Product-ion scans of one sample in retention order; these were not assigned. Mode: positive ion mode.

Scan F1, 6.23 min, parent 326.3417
ProductMz,Intensity
80.949,9
89.060,10
90.975,7
162.900,6
185.080,12
190.975,7
235.893,7
261.892,12
264.855,6
271.065,7
284.079,8
284.176,11
285.072,8
314.090,7
326.342,100

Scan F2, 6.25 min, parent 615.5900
ProductMz,Intensity
91.971,77
136.967,75
158.960,71
162.909,69
196.857,81
223.887,52
245.935,58
256.832,75
283.844,60
311.871,54
336.954,71
342.770,62
355.104,81
374.197,69
385.187,60
402.721,54
449.093,88
475.417,71
476.310,67
507.730,73
555.305,56
613.563,100

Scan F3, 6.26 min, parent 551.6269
ProductMz,Intensity
90.974,76
187.900,76
196.860,73
233.980,62
254.830,100
282.280,71
296.275,62
299.083,73
300.302,89
309.124,98
326.737,89
327.259,80
357.099,69
371.789,62
373.058,76
387.179,67
409.268,64
419.713,62
480.007,62
496.978,78
535.514,71
546.985,71

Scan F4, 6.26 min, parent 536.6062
ProductMz,Intensity
138.069,4
140.069,4
198.859,6
281.297,13
282.278,62
283.277,5
299.260,4
299.305,23
300.316,5
307.796,4
318.789,4
359.751,4
363.183,4
366.175,3
379.137,6
385.775,4
431.231,4
453.746,4
453.787,4
482.570,4
489.829,4
536.612,100

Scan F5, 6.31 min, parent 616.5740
ProductMz,Intensity
212.921,30
225.737,13
229.926,15
245.928,12
246.854,14
254.821,14
268.986,15
290.926,35
309.951,19
356.994,13
450.891,14
475.984,13
487.063,12
504.852,15
550.495,13
558.027,26
560.513,14
577.315,13
581.704,17
603.599,17
613.377,17
616.583,100

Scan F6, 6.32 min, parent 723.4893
ProductMz,Intensity
80.944,6
107.969,6
251.145,8
324.733,6
437.219,7
495.263,14
496.272,6
517.676,6
551.331,22
552.325,9
558.928,6
561.309,8
607.403,32
608.393,12
663.464,33
664.451,21
665.457,15
680.216,8
685.381,9
685.440,100
686.436,22
687.421,12

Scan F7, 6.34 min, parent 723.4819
ProductMz,Intensity
100.110,6
312.297,4
323.159,4
385.238,4
388.125,4
392.784,4
439.199,7
440.214,7
495.261,12
496.263,10
535.532,4
551.328,14
552.338,8
607.388,12
608.399,12
663.452,42
664.463,16
685.434,100
686.437,28
687.431,7
687.460,7
720.523,4

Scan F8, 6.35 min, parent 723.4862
ProductMz,Intensity
146.078,2
223.892,2
276.806,3
327.069,2
353.264,2
354.988,2
439.211,3
495.270,6
496.267,6
551.328,9
552.337,4
607.390,17
608.390,8
608.435,2
608.738,3
663.453,30
664.463,12
685.435,100
685.687,2
686.200,2
686.437,30
687.439,8

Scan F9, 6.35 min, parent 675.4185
ProductMz,Intensity
80.947,12
106.967,11
107.971,14
137.054,12
151.066,8
184.888,10
263.141,9
264.156,8
284.799,11
329.044,14
336.937,8
342.177,10
421.737,11
484.962,9
559.022,9
559.755,9
583.976,11
589.654,11
616.582,16
663.466,10
673.464,11
675.424,100

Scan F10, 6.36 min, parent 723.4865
ProductMz,Intensity
439.201,3
495.262,7
496.269,3
551.327,7
552.322,4
607.388,20
608.397,6
663.457,44
664.460,27
665.456,5
685.436,100
686.439,37
687.438,3

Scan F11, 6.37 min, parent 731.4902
ProductMz,Intensity
198.864,10
216.084,10
245.017,17
267.086,9
315.044,9
331.304,10
342.775,15
363.090,11
383.218,11
391.870,11
413.719,10
414.837,10
458.775,12
493.009,10
551.208,11
561.078,9
615.830,12
653.611,10
686.444,48
687.443,100
688.437,22
718.369,11

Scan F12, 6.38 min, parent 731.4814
ProductMz,Intensity
80.946,9
81.928,8
108.040,9
152.156,12
184.885,8
190.902,7
207.001,7
227.988,13
238.076,7
312.177,8
385.232,10
430.099,8
452.869,7
474.828,7
520.617,7
534.304,9
563.685,7
612.520,8
686.440,54
687.442,100
688.438,26
728.553,12

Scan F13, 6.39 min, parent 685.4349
ProductMz,Intensity
665.464,1
685.436,100

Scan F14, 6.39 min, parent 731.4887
ProductMz,Intensity
125.135,8
187.995,8
191.064,8
198.859,8
225.883,12
226.949,7
309.139,7
327.075,7
353.043,7
377.974,7
403.125,8
406.315,7
430.691,8
551.337,11
569.901,8
672.967,7
686.433,46
687.435,100
688.448,43
689.465,9
728.445,9
728.976,10

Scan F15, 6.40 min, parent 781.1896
ProductMz,Intensity
115.082,4
116.071,4
124.085,6
223.073,4
281.053,6
301.088,3
332.060,3
341.939,3
355.070,4
371.094,5
372.102,4
444.911,4
446.118,4
448.101,4
504.112,4
507.111,4
523.313,4
562.631,3
568.145,4
611.996,3
615.875,3
781.191,100

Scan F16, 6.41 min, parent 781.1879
ProductMz,Intensity
124.086,3
223.064,3
224.071,3
281.049,2
282.050,2
285.011,2
286.011,3
297.076,2
299.064,2
300.078,2
301.055,3
343.014,2
355.070,5
356.075,2
357.070,5
358.057,2
371.101,6
372.101,2
430.080,2
445.122,3
447.134,2
781.186,100

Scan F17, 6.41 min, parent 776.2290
ProductMz,Intensity
114.067,13
207.030,11
223.065,50
266.998,14
268.978,13
281.052,20
285.003,14
297.084,30
299.063,39
341.022,23
355.070,85
356.070,19
357.067,33
359.036,11
371.104,100
372.105,24
373.102,32
429.092,24
431.094,16
445.123,30
446.128,11
519.134,11

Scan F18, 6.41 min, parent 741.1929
ProductMz,Intensity
82.942,15
167.054,12
207.030,16
225.050,17
239.093,32
281.049,42
299.063,100
300.068,13
341.026,12
342.012,15
355.069,15
359.025,55
360.032,17
415.039,30
416.039,17
429.085,33
431.091,20
503.111,56
504.105,35
505.109,13
685.435,59
686.454,23

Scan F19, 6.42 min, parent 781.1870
ProductMz,Intensity
207.033,2
281.050,1
285.011,1
298.087,2
299.081,2
300.065,3
342.016,1
355.068,5
356.075,5
357.071,3
361.032,2
371.100,7
372.100,4
373.103,4
374.093,2
429.093,2
431.087,2
432.088,3
445.123,3
447.127,1
505.106,1
781.187,100

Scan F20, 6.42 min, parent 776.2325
ProductMz,Intensity
223.063,46
225.047,14
266.998,23
281.055,21
285.010,15
297.085,17
299.064,36
300.060,15
341.018,20
355.071,87
356.068,38
357.069,29
359.032,44
360.034,23
371.100,100
372.105,51
373.100,22
429.093,43
445.121,41
446.125,15
503.108,19
504.102,13

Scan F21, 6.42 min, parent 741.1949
ProductMz,Intensity
147.068,17
149.041,13
167.056,10
221.086,23
222.091,18
225.043,29
239.095,24
281.050,29
282.047,13
299.063,100
300.066,27
301.061,11
355.073,48
359.030,50
415.035,37
417.032,11
429.093,33
430.093,34
503.109,38
504.111,22
505.130,12
685.435,17

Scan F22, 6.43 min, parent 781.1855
ProductMz,Intensity
223.060,3
281.045,2
299.055,2
300.066,2
355.069,3
356.070,2
357.065,2
358.064,2
371.098,3
372.099,2
373.103,5
374.096,3
376.070,2
417.042,2
430.085,2
431.097,3
445.124,3
447.122,2
448.122,2
505.106,2
777.542,2
781.187,100

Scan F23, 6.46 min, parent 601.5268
ProductMz,Intensity
90.971,6
136.046,6
196.862,8
210.990,6
216.985,7
229.000,14
234.163,6
251.129,8
265.847,6
291.868,6
309.784,6
316.756,9
325.146,8
365.295,9
374.982,14
377.963,7
431.217,7
483.145,9
599.340,6
599.448,7
599.553,6
601.530,100

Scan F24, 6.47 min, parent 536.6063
ProductMz,Intensity
80.949,12
82.943,13
107.972,13
129.991,18
170.975,15
206.872,13
281.297,44
282.282,100
283.286,13
284.295,13
285.840,15
299.280,16
300.101,16
311.947,12
318.792,32
367.986,17
381.798,36
413.810,12
453.792,26
471.799,27
473.789,15
489.802,42

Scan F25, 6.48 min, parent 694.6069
ProductMz,Intensity
125.096,31
139.037,24
223.872,23
257.949,32
260.067,21
283.838,24
297.811,24
318.768,21
373.238,21
415.964,31
437.221,21
457.138,37
512.092,25
530.234,28
537.296,24
559.514,22
571.335,26
589.136,21
670.465,32
675.604,100
676.607,70
677.597,55

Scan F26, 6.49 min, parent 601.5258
ProductMz,Intensity
132.092,11
143.058,11
179.002,8
190.896,7
194.994,7
198.868,8
257.149,8
287.845,8
301.141,8
304.800,7
310.974,7
398.927,9
403.241,7
412.243,7
433.009,7
473.151,7
538.925,8
562.364,8
564.053,8
585.653,7
598.501,8
601.526,100

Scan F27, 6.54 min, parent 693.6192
ProductMz,Intensity
141.100,6
181.948,6
190.901,6
383.256,7
387.166,6
400.727,5
400.976,6
437.230,5
439.321,10
470.410,5
497.778,5
500.998,6
506.717,7
543.215,6
588.817,6
610.110,6
635.460,5
675.607,9
676.598,9
677.594,9
678.584,7
693.611,100

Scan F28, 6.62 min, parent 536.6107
ProductMz,Intensity
95.085,6
107.967,18
196.998,6
210.892,7
220.874,7
256.271,7
267.158,7
282.283,40
283.273,17
299.303,12
300.313,10
312.932,7
318.794,15
325.810,7
351.898,8
381.823,6
409.896,7
453.795,10
455.048,6
490.823,7
497.273,7
536.618,100

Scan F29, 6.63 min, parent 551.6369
ProductMz,Intensity
107.957,8
136.048,14
158.020,8
206.895,10
270.107,8
283.286,9
284.033,9
296.311,8
297.268,10
298.340,12
314.967,11
324.230,9
329.153,8
418.912,8
423.335,9
437.190,10
464.305,12
484.043,8
513.006,17
541.310,12
548.916,10
551.632,100

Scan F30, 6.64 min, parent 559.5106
ProductMz,Intensity
118.970,8
188.986,9
223.880,9
224.066,6
234.063,7
240.917,7
242.059,7
254.824,7
270.872,7
282.960,7
288.850,6
299.310,9
333.171,8
389.971,8
394.100,6
408.206,6
409.381,9
414.935,9
427.206,6
440.170,9
539.660,7
559.515,100

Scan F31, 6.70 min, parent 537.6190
ProductMz,Intensity
90.973,13
140.903,15
158.962,14
209.921,15
251.082,17
282.280,40
283.282,21
293.150,16
299.306,41
361.796,15
379.794,14
380.786,14
408.784,13
426.792,19
453.795,13
465.795,16
472.031,15
489.802,26
493.241,14
498.301,13
534.353,13
537.618,100

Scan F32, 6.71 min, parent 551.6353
ProductMz,Intensity
82.943,7
154.962,7
158.965,8
187.028,5
190.910,5
196.865,10
198.824,6
207.068,6
239.973,8
253.874,6
276.908,7
281.293,11
282.273,10
366.910,6
444.801,6
451.781,5
473.371,8
487.311,8
509.814,9
518.298,5
519.312,8
551.632,100

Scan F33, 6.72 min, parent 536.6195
ProductMz,Intensity
80.950,13
136.049,10
207.919,9
223.883,9
240.981,9
256.948,7
281.296,17
282.279,40
284.333,9
293.181,8
318.792,8
336.801,13
386.056,10
401.234,10
419.245,11
426.800,19
453.800,8
471.794,14
474.209,8
489.811,40
497.282,12
536.617,100

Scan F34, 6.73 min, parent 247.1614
ProductMz,Intensity
80.946,7
116.971,4
123.132,4
124.087,100
125.092,15
148.090,5
165.113,5
166.117,7
184.969,4
189.121,8
204.937,7
206.095,4
206.152,5
207.144,5

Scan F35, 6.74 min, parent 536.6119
ProductMz,Intensity
80.944,6
179.009,7
198.860,6
226.043,6
272.976,9
279.883,7
281.303,6
282.278,48
284.333,6
300.312,8
318.790,6
323.920,9
330.843,6
361.793,11
453.768,7
469.795,6
487.811,6
488.812,6
489.793,12
490.742,9
534.300,7
536.614,100

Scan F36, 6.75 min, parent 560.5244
ProductMz,Intensity
80.946,29
106.963,17
107.963,19
208.957,18
223.890,20
243.949,26
262.209,16
277.184,18
322.236,23
342.775,17
353.874,19
397.763,22
436.986,26
438.895,18
453.498,20
477.154,18
491.146,17
503.920,28
516.770,18
519.261,37
558.842,16
560.528,100

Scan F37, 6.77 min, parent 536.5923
ProductMz,Intensity
83.081,25
123.082,25
148.939,33
206.893,22
213.983,21
229.010,21
254.821,23
281.304,30
282.142,23
282.276,100
284.254,26
299.307,69
301.826,21
310.303,27
359.181,22
378.859,21
403.168,21
419.067,23
453.782,38
489.808,87
533.269,21
534.584,23

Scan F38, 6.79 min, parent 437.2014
ProductMz,Intensity
80.945,47
82.943,7
98.917,13
140.972,8
190.906,8
195.976,7
205.067,5
206.895,11
211.897,10
240.960,8
266.890,10
291.920,10
298.931,9
300.930,12
309.953,6
322.118,9
322.157,9
354.968,6
377.242,9
399.245,14
402.261,8
437.197,100

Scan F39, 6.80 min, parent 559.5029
ProductMz,Intensity
80.948,47
138.908,54
183.067,71
187.081,51
198.863,59
247.903,34
266.804,37
303.280,47
313.074,71
327.271,41
341.993,37
385.831,37
399.759,43
437.187,39
441.241,49
458.291,46
477.829,50
479.959,40
519.005,34
523.967,69
557.437,60
557.528,100

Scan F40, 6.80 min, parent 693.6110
ProductMz,Intensity
179.098,5
195.037,5
252.987,4
300.798,4
327.769,4
341.155,5
342.768,4
396.728,4
439.324,5
478.975,7
480.908,6
503.970,4
510.808,4
523.002,5
610.970,4
654.921,5
671.020,5
671.391,4
675.586,8
676.599,12
691.398,5
693.618,100

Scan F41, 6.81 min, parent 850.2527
ProductMz,Intensity
223.063,42
224.075,14
225.041,11
266.999,13
281.052,21
299.060,30
300.069,15
341.019,14
355.069,100
356.069,26
357.066,26
371.103,73
372.103,27
373.108,21
429.093,20
430.089,11
431.090,14
445.120,29
446.114,11
447.113,13
504.078,12
577.129,10

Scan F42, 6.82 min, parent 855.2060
ProductMz,Intensity
224.069,2
281.049,4
297.097,2
341.022,2
355.070,8
356.071,7
357.072,5
358.063,2
359.027,3
371.105,4
372.109,3
373.097,8
374.073,1
374.104,2
430.085,2
431.083,4
445.109,2
446.121,4
447.120,2
505.117,2
852.248,2
855.208,100

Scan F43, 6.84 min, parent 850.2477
ProductMz,Intensity
207.041,16
223.063,20
225.043,19
244.937,17
256.817,15
266.998,13
281.054,25
285.011,17
297.079,41
299.059,17
300.062,15
355.069,100
356.071,27
359.030,15
368.148,14
371.103,90
372.107,33
373.077,21
429.089,49
430.097,16
445.120,76
446.120,28

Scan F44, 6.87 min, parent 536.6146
ProductMz,Intensity
80.947,28
90.976,9
124.080,10
167.992,7
198.854,7
254.852,8
273.134,9
282.287,34
283.282,9
299.308,11
307.128,8
322.985,7
397.788,7
409.231,7
453.776,8
471.866,7
476.142,7
487.816,10
489.387,13
489.816,20
497.013,8
536.617,100

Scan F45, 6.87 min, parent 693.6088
ProductMz,Intensity
95.085,8
198.862,8
256.827,9
297.857,7
325.128,6
332.970,8
367.778,5
443.949,5
561.619,5
571.676,7
598.793,6
601.521,8
608.998,6
638.615,5
675.198,8
675.605,18
676.625,13
676.743,6
677.586,13
678.572,7
690.900,9
693.613,100

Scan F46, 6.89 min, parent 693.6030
ProductMz,Intensity
190.901,42
205.045,29
230.973,29
315.210,29
329.902,28
351.821,29
359.163,28
371.901,30
378.329,33
439.318,38
458.954,29
471.315,28
521.129,33
534.844,35
561.636,46
633.158,33
636.689,29
651.465,34
658.470,33
675.607,100
676.617,34
690.719,30

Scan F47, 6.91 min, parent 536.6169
ProductMz,Intensity
136.049,6
158.965,6
177.010,6
190.904,14
199.109,6
254.962,7
264.862,6
273.755,7
282.286,6
299.306,11
311.291,6
317.213,6
341.015,8
343.219,7
379.804,6
383.807,6
420.110,6
453.790,6
471.803,8
472.780,6
489.804,6
536.614,100

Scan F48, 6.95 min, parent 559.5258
ProductMz,Intensity
99.114,74
176.027,64
180.894,57
190.900,60
198.862,100
201.980,55
204.069,64
207.106,57
218.923,62
252.031,75
272.979,55
275.993,70
279.109,62
295.099,51
301.075,53
330.922,68
343.940,60
374.157,49
443.944,66
500.414,57
519.005,49
557.447,64

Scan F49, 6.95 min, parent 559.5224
ProductMz,Intensity
80.947,11
107.964,8
131.005,10
135.005,8
226.949,10
233.918,10
258.810,14
280.104,10
334.984,7
342.770,9
346.251,13
361.159,9
371.831,7
374.113,7
392.241,10
400.865,10
415.147,9
447.295,7
453.905,8
464.799,8
539.408,8
559.517,100

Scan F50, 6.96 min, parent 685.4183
ProductMz,Intensity
80.949,69
235.088,74
254.819,80
256.829,74
266.855,67
268.847,74
283.850,92
288.841,76
337.179,67
353.027,63
373.011,67
418.775,67
430.789,78
437.065,67
445.228,63
518.909,76
532.692,63
539.272,100
561.796,74
644.035,82
682.432,71
683.423,67

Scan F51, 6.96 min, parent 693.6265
ProductMz,Intensity
106.966,6
128.952,7
136.045,5
189.052,7
208.894,5
210.819,7
256.833,7
287.008,6
295.003,6
330.837,5
337.002,7
343.198,6
363.197,7
378.844,5
423.738,5
434.991,6
487.711,6
558.041,7
613.782,8
675.596,13
692.022,6
693.618,100

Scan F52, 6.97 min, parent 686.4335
ProductMz,Intensity
107.962,71
205.001,73
250.105,100
253.145,77
255.129,54
269.968,79
293.968,54
299.120,71
301.134,62
315.158,81
342.894,58
361.805,75
376.831,54
402.812,75
405.063,67
429.104,71
446.909,67
585.392,96
626.981,56
629.591,69
670.017,67
683.494,65

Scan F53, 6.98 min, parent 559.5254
ProductMz,Intensity
80.950,67
185.888,59
187.901,69
207.905,67
208.892,49
209.008,49
233.880,53
257.952,51
273.099,86
280.260,100
281.213,75
307.909,82
352.259,49
360.912,55
366.746,63
373.227,55
373.776,69
401.239,65
404.022,61
499.318,49
503.303,69
539.791,55

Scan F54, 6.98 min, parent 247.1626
ProductMz,Intensity
80.945,11
90.977,5
117.963,4
124.007,3
124.086,100
124.852,2
125.089,16
125.984,4
128.964,4
139.985,3
144.002,4
148.084,5
164.963,4
181.982,7
187.996,5
189.114,5
190.008,3
190.115,4
206.136,5
207.143,5

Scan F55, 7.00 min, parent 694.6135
ProductMz,Intensity
82.942,9
156.139,9
158.964,12
165.013,11
179.109,9
200.860,9
206.899,11
216.920,9
226.048,12
260.809,11
273.175,12
340.077,11
343.771,11
378.814,11
578.980,9
675.595,14
676.637,9
677.646,12
690.487,12
692.250,10
692.473,9
694.619,100

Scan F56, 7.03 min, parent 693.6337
ProductMz,Intensity
214.926,37
217.015,23
262.839,23
288.831,23
291.920,38
310.877,24
314.808,23
334.856,30
375.115,23
401.771,30
417.977,29
439.322,29
455.186,36
478.856,24
582.635,23
632.374,23
633.151,44
675.593,100
676.598,46
678.594,63
690.945,44
691.469,29

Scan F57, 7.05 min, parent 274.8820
ProductMz,Intensity
80.947,100
82.943,29
107.967,73
121.101,25
158.851,20
187.109,20
213.054,34
216.107,49
241.821,41
244.012,32
270.879,29
273.148,26

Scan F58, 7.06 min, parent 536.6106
ProductMz,Intensity
205.922,4
206.896,4
251.044,4
282.279,12
283.315,3
284.325,5
295.147,5
299.307,4
308.925,4
314.159,4
325.064,4
364.786,4
379.806,5
426.804,4
453.794,4
471.813,4
472.801,5
491.805,4
501.356,4
533.361,4
534.355,4
536.614,100

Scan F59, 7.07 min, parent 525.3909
ProductMz,Intensity
107.969,14
121.010,10
192.949,9
196.865,16
198.132,9
226.960,15
238.111,9
260.833,10
301.143,10
337.169,10
362.147,9
372.031,8
382.962,10
399.064,9
407.332,8
436.952,9
439.315,9
503.377,10
522.591,59
523.427,8
523.612,27
525.396,100

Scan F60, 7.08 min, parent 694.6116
ProductMz,Intensity
107.965,13
123.941,11
145.996,11
152.075,12
177.091,12
200.990,10
247.094,11
299.869,9
305.204,10
378.901,10
408.873,9
439.315,14
449.400,12
479.277,10
526.417,11
560.873,10
601.690,11
614.011,10
662.793,10
675.607,17
691.602,12
694.615,100

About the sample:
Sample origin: Homo sapiens
Instrument: maXis
Sample: run type: standard
Dataset: DrugMetabolism
